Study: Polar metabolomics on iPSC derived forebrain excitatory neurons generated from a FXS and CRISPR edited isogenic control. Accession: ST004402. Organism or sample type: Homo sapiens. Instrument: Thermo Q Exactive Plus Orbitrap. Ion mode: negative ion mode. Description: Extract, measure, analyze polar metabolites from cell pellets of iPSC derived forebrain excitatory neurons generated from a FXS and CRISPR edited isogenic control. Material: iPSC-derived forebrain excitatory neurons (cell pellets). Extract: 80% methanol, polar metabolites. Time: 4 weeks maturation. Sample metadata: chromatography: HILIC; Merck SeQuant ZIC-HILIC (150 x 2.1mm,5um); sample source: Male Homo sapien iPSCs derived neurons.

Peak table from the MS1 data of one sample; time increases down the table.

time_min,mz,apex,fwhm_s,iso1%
4.48,112.970,5.6e4,12,-
4.48,78.958,5.5e4,29,-
4.48,129.045,5.5e4,9,-
4.48,263.105,5.3e4,30,-
4.48,125.071,5.2e4,22,-
4.48,79.956,4.3e4,12,-
4.48,232.120,3.9e4,4,-
4.48,254.080,3.1e4,4,-
4.48,224.069,3.0e4,4,-
4.52,155.001,7.6e4,12,-
4.52,132.867,5.0e4,7,-
4.52,140.071,4.1e4,10,-
4.52,160.087,3.2e4,6,-
4.55,121.028,2.0e5,12,-
4.55,281.099,1.0e5,13,-
4.55,220.059,9.3e4,18,-
4.55,157.086,8.1e4,81,-
4.55,218.113,4.5e4,7,-
4.55,167.107,3.9e4,7,-
4.55,260.052,3.5e4,13,-
4.55,131.070,3.3e4,7,-
4.57,117.020,1.6e5,7,-
4.57,185.154,5.3e4,19,-
4.57,234.063,3.5e4,19,-
4.57,318.029,3.5e4,19,-
4.57,154.946,3.2e4,7,-
4.57,298.106,3.0e4,4,-
4.58,438.218,3.4e4,14,-
4.60,146.081,1.1e5,25,-
4.60,262.067,6.7e4,20,-
4.60,180.041,6.5e4,56,-
4.60,206.068,5.4e4,19,-
4.60,194.905,3.8e4,14,-
4.60,302.060,3.2e4,17,-
4.62,88.039,2.1e5,35,-
4.62,303.081,1.1e5,19,-
4.63,322.077,3.8e4,29,-
4.64,437.215,1.8e5,16,-
4.64,240.085,1.6e5,17,-
4.64,219.088,1.1e5,84,-
4.64,165.018,8.3e4,53,-
4.64,160.070,8.0e4,69,-
4.64,459.197,5.9e4,13,17
4.64,124.039,5.8e4,48,-
4.64,219.100,5.1e4,12,-
4.64,257.079,4.5e4,7,-
4.64,266.080,3.1e4,4,-
4.67,117.020,2.7e5,6,-
4.67,182.046,1.6e5,135,-
4.67,143.035,1.5e5,56,-
4.67,201.089,1.4e5,55,-
4.67,144.019,1.3e5,83,-
4.67,119.035,1.2e5,10,-
4.67,117.045,1.1e5,26,-
4.67,84.019,1.0e5,7,-
4.67,123.030,9.8e4,7,-
4.67,170.072,9.5e4,6,-
4.67,174.041,9.4e4,45,-
4.67,149.054,8.9e4,23,-
4.67,215.057,7.8e4,132,-
4.67,207.088,7.6e4,22,-
4.67,178.073,7.5e4,17,-
4.67,126.019,7.5e4,68,-
4.67,186.067,7.5e4,9,-
4.67,106.043,6.8e4,7,-
4.67,175.025,6.7e4,12,-
4.67,217.084,6.7e4,20,-
4.67,188.082,6.6e4,26,-
4.67,215.068,6.5e4,26,-
4.67,192.077,6.2e4,63,-
4.67,93.019,6.1e4,7,-
4.67,141.020,6.1e4,13,-
4.67,281.116,6.0e4,41,-
4.67,199.098,6.0e4,17,-
4.67,176.065,6.0e4,9,-
4.67,168.041,5.8e4,9,-
4.67,123.066,5.8e4,55,-
4.67,171.030,5.7e4,14,-
4.67,204.052,5.6e4,7,-
4.67,216.052,5.2e4,24,-
4.67,256.120,5.2e4,27,-
4.67,137.939,5.1e4,67,-
4.67,168.077,5.1e4,17,-
4.67,152.082,5.1e4,14,-
4.67,208.062,5.0e4,25,-
4.67,92.013,5.0e4,16,-
4.67,179.093,4.9e4,16,-
4.67,160.087,4.7e4,12,-
4.67,245.116,4.6e4,9,-
4.67,112.003,4.4e4,6,-
4.67,123.038,4.3e4,30,-
4.67,156.031,4.1e4,6,-
4.67,214.092,4.0e4,10,-
4.67,185.070,3.9e4,6,-
4.67,178.081,3.7e4,6,-
4.67,262.095,3.7e4,4,-
4.67,287.090,3.3e4,4,-
4.69,243.081,9.4e4,16,-
4.69,201.041,5.3e4,7,-
4.69,99.055,4.4e4,9,-
4.72,324.047,3.1e4,9,-
4.77,126.055,4.4e4,10,-
4.77,167.931,4.2e4,9,-
4.77,93.019,3.9e4,6,-
4.77,251.079,4.0e4,20,-
4.79,84.950,2.3e5,16,-
4.79,117.020,2.1e5,6,-
4.79,112.050,1.7e5,22,-
4.79,186.041,6.9e4,19,-
4.79,107.060,5.3e4,17,-
4.79,194.056,5.2e4,9,-
4.79,131.060,5.1e4,6,-
4.79,163.070,4.9e4,16,-
4.79,163.025,4.6e4,6,-
4.79,174.030,4.6e4,7,-
4.79,198.041,4.5e4,10,-
4.79,188.046,4.4e4,12,-
4.79,221.068,4.1e4,6,-
4.79,176.065,4.1e4,12,-
4.79,235.083,3.1e4,6,-
4.81,164.065,7.3e4,19,-
4.81,71.012,5.3e4,39,-
4.81,186.067,4.3e4,9,-
4.81,113.023,4.2e4,14,-
4.81,83.032,3.8e4,9,-
4.81,96.976,3.5e4,6,-
4.84,210.088,5.7e4,27,-
4.86,130.050,1.6e5,22,-
4.89,181.050,1.4e5,19,-
4.89,132.867,1.3e5,9,-
4.89,468.129,7.8e4,4,-
4.89,151.039,5.7e4,39,-
4.89,232.925,5.1e4,4,-
4.89,112.003,3.9e4,6,-
4.89,218.045,3.3e4,6,-
4.89,343.073,3.3e4,19,22
4.91,166.017,1.4e5,22,-
4.91,182.012,8.4e4,32,-
4.91,314.102,4.0e4,10,-
4.91,155.107,3.2e4,14,-
4.91,163.039,3.1e4,7,-
4.91,235.073,8.1e4,18,-
4.93,220.084,5.3e4,5,-
4.93,190.050,5.2e4,14,-
4.93,133.991,4.5e4,14,-
4.93,247.095,3.0e4,4,-
4.96,164.077,1.4e5,9,-
4.96,146.045,1.1e5,14,-
4.96,211.097,5.8e4,32,-
4.96,306.058,5.5e4,12,-
4.96,174.055,4.8e4,12,-
4.96,170.101,4.5e4,7,-
4.96,127.075,3.9e4,10,-
4.96,222.030,3.9e4,9,-
4.98,204.064,2.4e5,19,-
4.98,352.136,1.4e5,16,18
4.98,238.128,1.3e5,26,-
4.98,391.126,9.6e4,14,30
4.98,408.142,8.7e4,13,-
4.98,72.008,7.7e4,32,-
4.98,140.071,7.1e4,33,-
4.98,353.115,6.2e4,17,-
4.98,122.975,5.2e4,33,-
4.98,146.060,5.2e4,17,-
4.98,118.065,5.0e4,9,-
4.98,385.071,4.4e4,11,-
4.98,96.976,4.1e4,13,-
4.98,152.071,3.4e4,11,-
4.98,222.062,3.1e4,3,-
4.99,243.062,9.6e4,15,7
4.99,538.194,7.0e4,10,-
5.01,117.020,2.1e5,6,-
5.01,180.066,2.1e5,16,-
5.01,165.068,1.1e5,13,-
5.01,139.006,6.4e4,29,-
5.01,154.086,6.2e4,36,-
5.01,121.003,5.5e4,19,-
5.01,265.148,5.3e4,32,-
5.01,236.105,4.7e4,36,-
5.01,141.030,4.6e4,22,-
5.01,215.105,4.5e4,9,-
5.01,160.087,4.3e4,6,-
5.01,123.901,4.2e4,7,-
5.01,308.127,4.1e4,17,-
5.01,127.014,3.9e4,6,-
5.01,282.052,3.8e4,10,-
5.01,279.039,3.7e4,11,-
5.01,270.100,3.7e4,4,-
5.01,269.104,3.4e4,17,-
5.01,578.187,3.2e4,14,35
5.03,375.160,9.4e4,17,18
5.03,131.060,6.1e4,19,-
5.03,284.031,5.0e4,11,-
5.03,255.088,4.4e4,13,-
5.03,356.160,4.1e4,23,-
5.03,271.120,3.4e4,10,-
5.03,339.060,3.1e4,10,-
5.03,369.131,3.1e4,14,-
5.03,416.098,7.4e4,29,-
5.05,170.996,2.2e5,36,-
5.05,338.037,1.9e5,17,-
5.05,162.055,6.6e4,35,-
5.05,229.072,5.6e4,41,-
5.05,190.081,5.5e4,6,-
5.05,149.071,5.3e4,30,-
5.05,170.081,5.1e4,17,-
5.05,152.082,4.6e4,10,-
5.05,457.098,4.5e4,17,-
5.05,113.023,3.9e4,6,-
5.05,103.029,3.1e4,6,-
5.08,206.049,2.6e5,16,-
5.08,107.060,4.7e4,10,-
5.08,84.044,3.8e4,7,-
5.08,288.047,3.6e4,7,-
5.10,192.066,1.5e5,26,-
5.10,112.003,3.1e4,14,-
5.12,310.029,5.4e4,26,-
5.12,163.039,4.9e4,25,-
5.12,176.071,4.0e4,7,-
5.15,164.065,1.1e5,12,-
5.15,194.905,6.3e4,24,-
5.15,217.084,5.1e4,19,-
5.15,176.093,4.2e4,25,-
5.15,215.105,4.1e4,14,-
5.15,206.068,4.0e4,6,-
5.17,107.060,4.8e4,12,-
5.17,201.041,4.6e4,26,-
5.17,80.010,4.5e4,10,-
5.17,124.014,4.4e4,10,-
5.17,123.038,4.1e4,14,-
5.17,99.055,3.3e4,10,-
5.17,174.030,3.3e4,6,-
5.20,155.045,5.2e4,20,-
5.20,127.014,3.7e4,6,-
5.20,214.092,3.2e4,7,-
5.22,328.046,2.5e5,16,-
5.22,172.957,1.8e5,25,-
5.24,154.946,9.1e4,19,-
5.24,170.071,5.4e4,19,-
5.24,199.037,5.0e4,17,-
5.24,215.068,4.9e4,14,-
5.24,122.966,4.9e4,23,-
5.24,192.088,4.3e4,13,-
5.24,113.023,4.2e4,23,-
5.27,117.020,1.9e5,12,-
5.27,162.959,1.3e5,22,-
5.27,116.034,1.0e5,17,-
5.27,126.030,6.7e4,30,-
5.27,141.066,6.2e4,33,-
5.27,188.082,4.7e4,16,-
5.27,186.067,4.7e4,10,-
5.27,93.027,4.2e4,19,-
5.27,188.046,3.8e4,12,-
5.27,83.032,3.7e4,7,-
5.27,145.059,3.2e4,10,-
5.29,186.041,5.9e4,15,-
5.29,139.014,5.4e4,19,-
5.29,153.066,4.6e4,22,-
5.29,168.041,4.6e4,33,-
5.29,168.077,4.3e4,6,-
5.29,124.059,4.1e4,12,-
5.29,129.045,3.7e4,12,-
5.32,215.082,8.6e4,16,-
5.32,228.932,7.3e4,19,-
5.32,78.958,7.0e4,39,-
5.32,71.012,5.4e4,30,-
5.32,312.012,3.8e4,14,-
5.32,190.081,3.4e4,13,-
5.37,100.998,7.3e4,19,-
5.37,96.976,5.7e4,35,-
5.37,80.010,4.7e4,7,-
5.37,124.039,4.6e4,12,-
5.37,215.064,4.2e4,6,-
5.37,163.070,3.6e4,10,-
5.39,139.061,5.0e4,19,-
5.39,206.068,4.2e4,12,-
5.39,158.126,3.3e4,13,-
5.41,103.039,1.1e5,25,-
5.41,84.044,4.5e4,32,-
5.41,125.071,3.7e4,10,-
5.44,117.020,2.3e5,20,-
5.44,109.003,7.8e4,13,-
5.44,251.032,6.8e4,7,-
5.44,137.071,5.0e4,45,-
5.44,126.055,4.7e4,13,-
5.44,180.041,4.5e4,22,-
5.44,123.038,4.4e4,12,-
5.44,151.070,4.4e4,32,-
5.44,188.082,3.8e4,9,-
5.44,221.068,3.8e4,10,-
5.44,127.014,3.6e4,7,-
5.44,124.014,3.3e4,7,-
5.44,173.065,3.1e4,6,-
5.46,175.024,2.3e5,14,-
5.46,201.041,4.5e4,12,-
5.46,225.926,3.6e4,6,-
5.46,185.154,3.6e4,6,-
5.49,244.897,5.8e4,9,-
5.49,273.076,5.3e4,10,-
5.49,279.085,3.5e4,10,-
5.49,344.051,4.0e4,9,-
5.52,281.051,1.2e5,11,7
5.52,407.047,3.6e4,6,-
5.53,243.899,9.1e4,9,-
5.53,299.066,6.2e4,9,-
5.53,199.098,5.6e4,56,-
5.53,582.151,4.6e4,6,-
5.53,120.032,4.3e4,7,-
5.53,74.992,4.3e4,13,-
5.53,151.039,3.4e4,7,-
5.56,106.036,5.2e4,7,-
5.56,215.105,4.1e4,12,-
5.58,259.068,9.1e4,9,-
5.58,189.089,6.4e4,46,-
5.58,295.998,5.7e4,25,-
5.58,93.027,4.1e4,9,-
5.58,222.063,3.5e4,6,-
5.58,155.045,3.2e4,6,-
5.61,79.954,1.2e5,9,-
5.61,208.072,7.6e4,19,-
5.61,163.112,6.4e4,75,-
5.61,119.035,5.1e4,6,-
5.61,96.044,5.0e4,20,-
5.61,160.087,4.5e4,6,-
5.61,168.077,4.1e4,10,-
5.61,165.019,4.0e4,6,-
5.61,139.062,3.9e4,10,-
5.61,192.033,3.4e4,6,-
5.61,248.115,3.1e4,4,-
5.63,266.089,6.2e4,14,-
5.63,757.254,5.7e4,10,-
5.63,100.003,5.7e4,6,-
5.65,152.082,1.9e5,23,-
5.65,217.083,8.6e4,31,-
5.65,186.067,6.6e4,43,-
5.65,192.066,5.6e4,9,-
5.65,250.085,5.4e4,10,-
5.65,186.041,5.4e4,11,-
5.65,199.081,4.9e4,30,-
5.66,237.052,5.3e4,10,-
5.68,141.020,8.8e4,24,-
5.68,134.054,7.1e4,40,-
5.68,254.105,6.9e4,10,-
5.68,94.037,6.8e4,27,-
5.68,256.084,5.8e4,8,-
5.68,207.088,5.6e4,35,-
5.68,242.068,5.6e4,4,-
5.68,258.100,5.3e4,7,-
5.68,237.065,5.3e4,3,-
5.68,221.104,4.8e4,11,-
5.68,163.070,4.5e4,10,-
5.68,293.049,3.9e4,24,-
5.68,232.121,3.5e4,4,-
5.68,256.120,3.5e4,6,-
5.68,449.183,4.4e4,31,-
5.70,197.069,1.3e5,20,-
5.70,180.033,5.9e4,16,-
5.70,158.081,4.5e4,9,-
5.70,248.079,3.7e4,5,-
5.71,436.179,7.5e4,14,-
5.71,277.071,3.4e4,20,-
5.73,100.998,5.2e4,6,-
5.73,244.120,4.0e4,9,-
5.75,130.081,2.0e5,7,-
5.75,181.051,8.8e4,7,-
5.75,218.068,7.0e4,83,-
5.75,231.088,6.6e4,10,-
5.75,123.067,5.2e4,6,-
5.75,299.092,5.2e4,10,-
5.75,103.998,4.8e4,7,-
5.75,255.240,3.7e4,5,-
5.75,275.048,3.7e4,9,-
5.75,456.154,8.3e4,31,-
5.75,455.182,3.3e4,13,-
5.77,79.956,1.2e5,18,-
5.77,130.134,6.7e4,9,-
5.77,130.099,4.7e4,6,-
5.80,235.076,2.1e5,15,19
5.80,237.210,1.5e5,16,-
5.80,132.090,1.5e5,17,-
5.80,237.055,1.3e5,10,-
5.80,131.083,1.2e5,17,-
5.80,237.115,8.1e4,7,-
5.80,237.064,7.7e4,7,-
5.80,97.162,6.0e4,13,-
5.80,219.088,6.0e4,27,-
5.80,194.056,5.6e4,16,-
5.80,199.081,5.5e4,6,-
5.80,269.080,5.4e4,10,-
5.80,251.070,5.4e4,21,-
5.80,165.019,5.1e4,9,-
5.80,241.092,4.9e4,14,-
5.80,139.062,4.7e4,7,-
5.80,92.013,4.7e4,6,-
5.80,279.100,4.7e4,9,-
5.80,271.095,4.4e4,16,-
5.80,228.205,4.4e4,3,-
5.80,236.094,3.9e4,18,-
5.80,227.093,3.9e4,26,-
5.80,260.115,3.8e4,6,-
